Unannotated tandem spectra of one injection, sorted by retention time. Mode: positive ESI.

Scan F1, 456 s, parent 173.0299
tall [>40%]: m/z 150.014, 122.019
medium [10-40%]: m/z 132.004, 99.003
short [<10%]: m/z 173.030, 151.018, 97.008

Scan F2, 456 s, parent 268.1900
tall [>40%]: m/z 268.188
short [<10%]: m/z 258.936, 251.164, 233.153, 191.107, 149.097, 136.062, 119.086, 107.086, 81.070

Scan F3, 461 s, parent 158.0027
tall [>40%]: m/z 125.002, 106.992, 97.008
short [<10%]: m/z 148.018, 130.008, 78.997

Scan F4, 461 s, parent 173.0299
tall [>40%]: m/z 150.014, 122.019
medium [10-40%]: m/z 132.004, 99.003
short [<10%]: m/z 173.030, 151.018, 97.008

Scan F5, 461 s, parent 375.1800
tall [>40%]: m/z 359.188, 359.149, 357.207, 357.167, 213.128, 203.106, 171.118, 147.116, 109.065, 105.070

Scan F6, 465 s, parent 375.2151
tall [>40%]: m/z 375.215
short [<10%]: m/z 358.172, 357.167, 352.919, 341.173, 329.180, 315.194, 311.162, 159.116, 107.085

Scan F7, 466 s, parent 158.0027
tall [>40%]: m/z 125.002, 106.992, 97.008
short [<10%]: m/z 148.018, 78.997

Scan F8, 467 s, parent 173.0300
tall [>40%]: m/z 150.014, 122.019
medium [10-40%]: m/z 132.004, 99.003
short [<10%]: m/z 173.030, 151.018, 97.008

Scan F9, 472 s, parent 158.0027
tall [>40%]: m/z 125.002, 106.992, 97.008
short [<10%]: m/z 148.018, 130.008, 78.997

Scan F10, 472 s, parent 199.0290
tall [>40%]: m/z 158.003, 125.002, 106.992
medium [10-40%]: m/z 176.013, 97.008
short [<10%]: m/z 159.007, 148.018, 146.961, 128.951, 78.997

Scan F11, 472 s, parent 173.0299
tall [>40%]: m/z 150.014, 122.019
medium [10-40%]: m/z 132.004, 99.003
short [<10%]: m/z 173.030, 151.018, 97.008

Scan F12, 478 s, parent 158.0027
tall [>40%]: m/z 125.002, 106.992
medium [10-40%]: m/z 97.008
short [<10%]: m/z 148.018, 78.997

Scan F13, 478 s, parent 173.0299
tall [>40%]: m/z 150.014, 122.019
medium [10-40%]: m/z 132.004, 99.003
short [<10%]: m/z 173.030, 151.018, 97.008

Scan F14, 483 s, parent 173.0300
tall [>40%]: m/z 150.014, 122.019
medium [10-40%]: m/z 132.004, 99.003
short [<10%]: m/z 173.030, 151.018, 97.008

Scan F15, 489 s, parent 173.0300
tall [>40%]: m/z 150.014, 122.019
medium [10-40%]: m/z 132.004, 99.003
short [<10%]: m/z 173.030, 151.018, 97.008

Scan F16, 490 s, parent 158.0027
tall [>40%]: m/z 125.002, 106.992, 97.008
medium [10-40%]: m/z 78.997
short [<10%]: m/z 148.018, 130.008, 102.091

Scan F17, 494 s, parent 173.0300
tall [>40%]: m/z 150.014, 122.019
medium [10-40%]: m/z 132.004, 99.003
short [<10%]: m/z 173.030, 151.018, 104.009, 97.008

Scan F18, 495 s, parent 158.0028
tall [>40%]: m/z 125.002, 106.992, 97.008
short [<10%]: m/z 148.018, 130.008, 78.997

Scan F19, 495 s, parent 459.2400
tall [>40%]: m/z 459.238, 399.214, 340.196, 339.193
medium [10-40%]: m/z 400.216
short [<10%]: m/z 447.348, 217.124, 163.111, 119.928, 107.085

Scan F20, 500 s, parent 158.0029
tall [>40%]: m/z 125.003, 106.992, 97.008
short [<10%]: m/z 148.019, 130.008, 78.997

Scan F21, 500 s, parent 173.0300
tall [>40%]: m/z 150.014, 122.019
medium [10-40%]: m/z 132.004, 99.003
short [<10%]: m/z 173.030, 151.018, 97.008

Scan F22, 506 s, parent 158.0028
tall [>40%]: m/z 125.003, 106.992
medium [10-40%]: m/z 97.008
short [<10%]: m/z 148.018, 130.008, 78.997

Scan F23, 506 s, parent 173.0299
tall [>40%]: m/z 150.014, 122.019
medium [10-40%]: m/z 132.004, 99.003
short [<10%]: m/z 173.030, 151.018, 104.009, 97.008

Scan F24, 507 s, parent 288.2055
tall [>40%]: m/z 247.178
medium [10-40%]: m/z 248.181, 90.977
short [<10%]: m/z 265.188, 220.935, 166.098, 165.113, 124.087

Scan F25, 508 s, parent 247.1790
tall [>40%]: m/z 247.178, 124.087
short [<10%]: m/z 224.927, 182.956, 165.113, 148.087, 125.091

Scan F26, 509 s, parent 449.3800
tall [>40%]: m/z 225.196
medium [10-40%]: m/z 226.200, 100.112
short [<10%]: m/z 143.118

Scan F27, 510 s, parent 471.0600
tall [>40%]: m/z 471.064, 299.161, 247.178
medium [10-40%]: m/z 449.053, 343.154, 300.166
short [<10%]: m/z 311.125, 283.131, 248.182, 116.071

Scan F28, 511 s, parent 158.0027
tall [>40%]: m/z 125.002, 106.992, 97.008
short [<10%]: m/z 148.018, 130.008, 78.997

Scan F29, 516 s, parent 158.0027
tall [>40%]: m/z 125.002, 106.992, 97.008
short [<10%]: m/z 148.018, 130.008, 78.997

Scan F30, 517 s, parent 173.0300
tall [>40%]: m/z 150.014, 122.019
medium [10-40%]: m/z 132.004, 99.003
short [<10%]: m/z 173.030, 151.018, 104.009, 97.008

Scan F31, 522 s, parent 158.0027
tall [>40%]: m/z 125.002, 106.992, 97.008
short [<10%]: m/z 148.018, 130.008, 78.997

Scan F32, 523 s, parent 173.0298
tall [>40%]: m/z 150.014, 122.019
medium [10-40%]: m/z 132.003, 99.003
short [<10%]: m/z 173.030, 151.018, 104.008, 97.008

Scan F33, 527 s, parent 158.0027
tall [>40%]: m/z 125.002, 106.992
medium [10-40%]: m/z 97.008
short [<10%]: m/z 148.018, 130.008, 78.997

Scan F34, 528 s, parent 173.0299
tall [>40%]: m/z 150.014, 122.019
medium [10-40%]: m/z 132.004, 99.003
short [<10%]: m/z 173.030, 151.018, 104.009, 97.008

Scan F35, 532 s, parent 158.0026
tall [>40%]: m/z 125.002, 106.992, 97.008
short [<10%]: m/z 148.018, 130.008, 78.997

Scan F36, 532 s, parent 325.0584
tall [>40%]: m/z 307.873
medium [10-40%]: m/z 325.058, 307.048, 269.033, 251.022, 225.043, 170.968
short [<10%]: m/z 243.053, 172.965, 149.023

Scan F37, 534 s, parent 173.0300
tall [>40%]: m/z 150.014, 122.019
medium [10-40%]: m/z 132.004, 99.003
short [<10%]: m/z 173.030, 151.018, 104.008, 97.008

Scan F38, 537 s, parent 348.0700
tall [>40%]: m/z 325.059, 307.048, 269.033, 251.022, 225.044
medium [10-40%]: m/z 326.062, 308.052, 243.054, 207.033, 84.960

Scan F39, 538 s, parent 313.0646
tall [>40%]: m/z 257.004, 177.055, 149.023
medium [10-40%]: m/z 313.065, 150.027
short [<10%]: m/z 258.007, 257.040, 229.008, 187.034, 178.058

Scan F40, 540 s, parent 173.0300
tall [>40%]: m/z 150.014, 122.019
medium [10-40%]: m/z 132.004, 99.003
short [<10%]: m/z 173.030, 151.018, 97.008

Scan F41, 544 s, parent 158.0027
tall [>40%]: m/z 125.002, 106.992, 97.008
short [<10%]: m/z 148.018, 130.008, 78.997

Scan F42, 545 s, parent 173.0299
tall [>40%]: m/z 150.014, 122.019
medium [10-40%]: m/z 132.004, 99.003
short [<10%]: m/z 173.030, 151.018, 97.008

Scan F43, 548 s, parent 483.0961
tall [>40%]: m/z 355.188
medium [10-40%]: m/z 483.102, 356.191, 130.086
short [<10%]: m/z 337.177, 264.875, 175.135, 90.976, 84.081

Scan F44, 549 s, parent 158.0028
tall [>40%]: m/z 125.002, 106.992, 97.008
short [<10%]: m/z 148.018, 130.008, 78.997

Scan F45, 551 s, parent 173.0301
tall [>40%]: m/z 150.014, 122.019
medium [10-40%]: m/z 132.004, 99.003
short [<10%]: m/z 173.030, 151.018, 97.008

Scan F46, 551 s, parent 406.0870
tall [>40%]: m/z 278.172
medium [10-40%]: m/z 279.177, 246.146
short [<10%]: m/z 406.082, 264.157, 248.161, 247.150, 145.102, 107.085, 93.070

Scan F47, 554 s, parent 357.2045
tall [>40%]: m/z 357.204
medium [10-40%]: m/z 339.228, 333.984, 220.934, 90.977
short [<10%]: m/z 310.968, 286.104, 210.198, 121.100, 119.085

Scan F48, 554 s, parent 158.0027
tall [>40%]: m/z 125.002, 106.992, 97.008
short [<10%]: m/z 148.018, 130.008, 78.997

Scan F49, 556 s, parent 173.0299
tall [>40%]: m/z 150.014, 122.019
medium [10-40%]: m/z 132.003, 99.003
short [<10%]: m/z 173.030, 151.018, 104.008, 97.008

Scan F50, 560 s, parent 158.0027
tall [>40%]: m/z 125.002, 106.992
medium [10-40%]: m/z 97.008
short [<10%]: m/z 148.018, 130.008, 78.997

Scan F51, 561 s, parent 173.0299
tall [>40%]: m/z 150.014, 122.019
medium [10-40%]: m/z 132.004, 99.003
short [<10%]: m/z 173.030, 151.018, 97.008

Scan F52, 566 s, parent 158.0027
tall [>40%]: m/z 125.002, 106.992, 97.008
short [<10%]: m/z 148.018, 130.008, 78.997

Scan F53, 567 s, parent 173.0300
tall [>40%]: m/z 150.014, 122.019
medium [10-40%]: m/z 132.004, 99.003
short [<10%]: m/z 173.030, 151.018, 104.008, 97.008

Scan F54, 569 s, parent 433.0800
tall [>40%]: m/z 305.172
medium [10-40%]: m/z 433.082, 306.175
short [<10%]: m/z 245.151, 175.001, 171.115, 165.127, 157.102, 107.085, 95.086

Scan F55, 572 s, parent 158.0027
tall [>40%]: m/z 125.002, 106.992, 97.008
short [<10%]: m/z 148.018, 130.008, 78.997

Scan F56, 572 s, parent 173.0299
tall [>40%]: m/z 150.014, 122.019
medium [10-40%]: m/z 132.004, 99.003
short [<10%]: m/z 173.030, 151.018, 145.035, 97.008

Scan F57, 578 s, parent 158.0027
tall [>40%]: m/z 125.002, 106.992, 97.008
short [<10%]: m/z 148.018, 130.008, 78.997

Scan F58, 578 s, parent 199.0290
tall [>40%]: m/z 158.003, 125.002, 106.992
medium [10-40%]: m/z 176.013, 97.008
short [<10%]: m/z 159.007, 148.018, 128.951, 111.117, 78.997

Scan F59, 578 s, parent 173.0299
tall [>40%]: m/z 150.014, 122.019
medium [10-40%]: m/z 132.004, 99.003
short [<10%]: m/z 173.030, 151.018, 145.035, 97.008

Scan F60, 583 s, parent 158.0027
tall [>40%]: m/z 125.002, 106.992, 97.008
short [<10%]: m/z 148.018, 130.008, 78.997

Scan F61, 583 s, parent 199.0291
tall [>40%]: m/z 158.003, 125.003, 106.992
medium [10-40%]: m/z 176.013, 97.008
short [<10%]: m/z 159.006, 148.018, 130.008, 128.951, 78.997

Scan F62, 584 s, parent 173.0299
tall [>40%]: m/z 150.014, 122.019
medium [10-40%]: m/z 132.004, 99.003
short [<10%]: m/z 173.030, 151.018, 145.035, 97.008

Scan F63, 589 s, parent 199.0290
tall [>40%]: m/z 158.003, 125.002, 106.992
medium [10-40%]: m/z 176.013, 97.008
short [<10%]: m/z 159.007, 148.018, 130.008, 128.951, 78.997

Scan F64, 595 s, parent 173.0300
tall [>40%]: m/z 150.014, 122.019
medium [10-40%]: m/z 132.004, 99.003
short [<10%]: m/z 173.030, 151.018, 145.035, 97.008

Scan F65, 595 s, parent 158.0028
tall [>40%]: m/z 125.003, 106.992, 97.008
short [<10%]: m/z 148.018, 130.008, 102.091, 90.977, 78.997

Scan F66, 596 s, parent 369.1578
tall [>40%]: m/z 369.161, 196.076, 124.087
medium [10-40%]: m/z 334.235
short [<10%]: m/z 337.199, 325.329, 324.326, 296.330, 197.078, 95.085

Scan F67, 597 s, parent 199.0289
tall [>40%]: m/z 158.003, 125.003, 106.992
medium [10-40%]: m/z 176.013, 97.008
short [<10%]: m/z 159.007, 158.154, 148.019, 146.961, 78.997

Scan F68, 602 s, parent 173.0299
tall [>40%]: m/z 150.014, 122.019
medium [10-40%]: m/z 132.004, 99.003
short [<10%]: m/z 173.030, 151.018, 145.035, 104.009, 97.008

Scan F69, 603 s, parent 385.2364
tall [>40%]: m/z 385.239, 325.214
medium [10-40%]: m/z 344.134, 326.217
short [<10%]: m/z 345.128, 161.133, 119.086, 109.101, 95.085, 81.070

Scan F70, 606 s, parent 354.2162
tall [>40%]: m/z 318.240
medium [10-40%]: m/z 354.216, 319.244
short [<10%]: m/z 308.900, 231.143, 230.141, 111.044, 95.085, 90.977, 82.945

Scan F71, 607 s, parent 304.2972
tall [>40%]: m/z 304.299, 91.054
medium [10-40%]: m/z 212.237
short [<10%]: m/z 287.199, 282.182, 213.241, 113.060, 109.101, 95.085, 92.057

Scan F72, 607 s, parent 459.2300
tall [>40%]: m/z 459.235
medium [10-40%]: m/z 399.214, 391.146, 317.136, 119.086
short [<10%]: m/z 339.193, 318.139, 257.114, 215.104, 177.089

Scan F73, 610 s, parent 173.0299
tall [>40%]: m/z 150.014, 122.019
medium [10-40%]: m/z 132.004, 99.003
short [<10%]: m/z 173.030, 151.018, 145.035, 97.008

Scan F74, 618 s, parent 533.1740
tall [>40%]: m/z 533.174
medium [10-40%]: m/z 406.264, 405.262
short [<10%]: m/z 501.149, 388.255, 387.252, 374.239, 373.237, 133.101, 75.044

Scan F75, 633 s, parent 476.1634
tall [>40%]: m/z 476.163, 348.251, 318.240, 250.141
medium [10-40%]: m/z 349.199, 334.234, 319.244, 192.100
short [<10%]: m/z 349.253, 310.309

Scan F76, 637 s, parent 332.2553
tall [>40%]: m/z 332.257, 240.269, 91.054
medium [10-40%]: m/z 241.272
short [<10%]: m/z 145.101, 128.953, 109.101, 107.086, 92.058, 81.070

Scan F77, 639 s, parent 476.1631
tall [>40%]: m/z 476.163, 318.240
medium [10-40%]: m/z 348.251, 334.235, 319.243, 264.157, 221.153, 208.131, 164.105
short [<10%]: m/z 349.251

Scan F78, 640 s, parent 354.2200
tall [>40%]: m/z 354.217
medium [10-40%]: m/z 318.240
short [<10%]: m/z 324.325, 319.243, 313.213, 192.100, 158.964, 95.086, 90.977, 82.945

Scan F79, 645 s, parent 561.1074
tall [>40%]: m/z 357.147
medium [10-40%]: m/z 425.134, 358.150
short [<10%]: m/z 493.118, 426.137, 90.977

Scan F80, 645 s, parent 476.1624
tall [>40%]: m/z 476.163, 348.251, 318.240, 236.126
medium [10-40%]: m/z 349.255, 334.235, 319.243, 178.084
short [<10%]: m/z 237.129, 136.073

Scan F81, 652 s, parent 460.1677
tall [>40%]: m/z 332.256, 318.240
medium [10-40%]: m/z 333.259, 319.243, 119.085
short [<10%]: m/z 310.273, 278.247, 95.085, 90.977, 81.070

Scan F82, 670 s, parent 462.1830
tall [>40%]: m/z 334.271, 320.256
medium [10-40%]: m/z 335.275, 321.259, 312.289, 280.263, 90.977
short [<10%]: m/z 313.293, 226.951, 158.964

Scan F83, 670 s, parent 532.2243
tall [>40%]: m/z 532.225, 374.303
medium [10-40%]: m/z 405.317, 404.313, 390.297, 375.306, 292.188, 234.146
short [<10%]: m/z 221.152, 90.977

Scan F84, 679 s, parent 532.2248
tall [>40%]: m/z 532.226, 374.303
medium [10-40%]: m/z 405.317, 404.314, 390.298, 375.306, 306.203, 248.162, 107.967
short [<10%]: m/z 90.977

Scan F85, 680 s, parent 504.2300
tall [>40%]: m/z 376.319
medium [10-40%]: m/z 377.323
short [<10%]: m/z 469.354, 403.202, 369.169, 216.923, 158.964, 107.967, 95.086, 90.977

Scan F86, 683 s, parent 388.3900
tall [>40%]: m/z 388.394, 91.054
medium [10-40%]: m/z 296.330
short [<10%]: m/z 348.294, 347.293, 297.335, 252.877, 184.889, 107.967, 92.058

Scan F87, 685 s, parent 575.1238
tall [>40%]: m/z 371.163
medium [10-40%]: m/z 439.150, 372.166
short [<10%]: m/z 455.332, 440.153, 158.964, 90.977

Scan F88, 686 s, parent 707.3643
tall [>40%]: m/z 707.362
medium [10-40%]: m/z 587.413
short [<10%]: m/z 588.421, 498.271, 372.909, 371.165, 312.378, 124.856, 91.927, 87.044

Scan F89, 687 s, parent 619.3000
tall [>40%]: m/z 619.304
medium [10-40%]: m/z 499.357
short [<10%]: m/z 500.360, 494.464, 242.016, 212.997, 109.117, 105.945, 90.976

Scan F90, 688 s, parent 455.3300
tall [>40%]: m/z 455.333, 371.163
medium [10-40%]: m/z 415.186
short [<10%]: m/z 373.160, 252.874, 184.889, 172.115, 116.053, 107.967, 90.977

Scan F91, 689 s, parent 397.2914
tall [>40%]: m/z 397.291
medium [10-40%]: m/z 379.313, 357.148, 107.967, 90.977
short [<10%]: m/z 380.310, 363.327, 175.953, 158.964, 97.101

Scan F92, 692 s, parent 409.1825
tall [>40%]: m/z 172.115, 116.053
medium [10-40%]: m/z 204.088, 173.119
short [<10%]: m/z 205.091, 128.143, 117.057, 89.042

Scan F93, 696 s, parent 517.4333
tall [>40%]: m/z 517.435
medium [10-40%]: m/z 90.977
short [<10%]: m/z 485.410, 322.853, 226.952, 218.796, 195.777, 158.964, 107.967, 91.981

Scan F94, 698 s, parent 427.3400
tall [>40%]: m/z 427.345
medium [10-40%]: m/z 386.183
short [<10%]: m/z 387.177, 311.296, 90.977, 81.070, 80.948

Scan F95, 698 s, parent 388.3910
tall [>40%]: m/z 388.394, 91.054
medium [10-40%]: m/z 296.330, 184.889
short [<10%]: m/z 297.334, 252.991, 252.876, 184.979, 111.125, 92.058

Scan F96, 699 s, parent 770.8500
tall [>40%]: m/z 226.952, 158.964
medium [10-40%]: m/z 430.913, 362.926, 90.977
short [<10%]: m/z 294.938

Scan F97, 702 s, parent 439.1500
tall [>40%]: m/z 371.163, 87.044
medium [10-40%]: m/z 399.200, 372.167, 357.148, 218.920, 90.977, 82.945
short [<10%]: m/z 158.964, 107.967

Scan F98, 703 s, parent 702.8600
tall [>40%]: m/z 226.952, 158.964
medium [10-40%]: m/z 362.927, 90.977
short [<10%]: m/z 430.913, 294.938, 227.955, 87.044

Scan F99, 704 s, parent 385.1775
tall [>40%]: m/z 385.179
short [<10%]: m/z 324.326, 307.795, 181.949, 179.938, 122.984, 107.967, 104.008, 90.977, 80.948

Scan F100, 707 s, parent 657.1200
tall [>40%]: m/z 385.179
medium [10-40%]: m/z 453.166, 386.181, 90.977
short [<10%]: m/z 521.152, 454.171, 226.952, 216.922, 158.964

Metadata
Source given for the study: environmental samples
MS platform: Q Exactive
Study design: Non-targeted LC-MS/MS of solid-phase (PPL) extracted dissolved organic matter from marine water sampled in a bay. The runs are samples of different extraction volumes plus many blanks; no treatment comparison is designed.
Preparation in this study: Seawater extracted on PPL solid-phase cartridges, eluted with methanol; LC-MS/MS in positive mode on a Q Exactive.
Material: seawater dissolved organic matter
Method: positive mode
Extract: PPL solid-phase extraction
Study: Marine DOM Hawaii K-Bay Survey
Keywords: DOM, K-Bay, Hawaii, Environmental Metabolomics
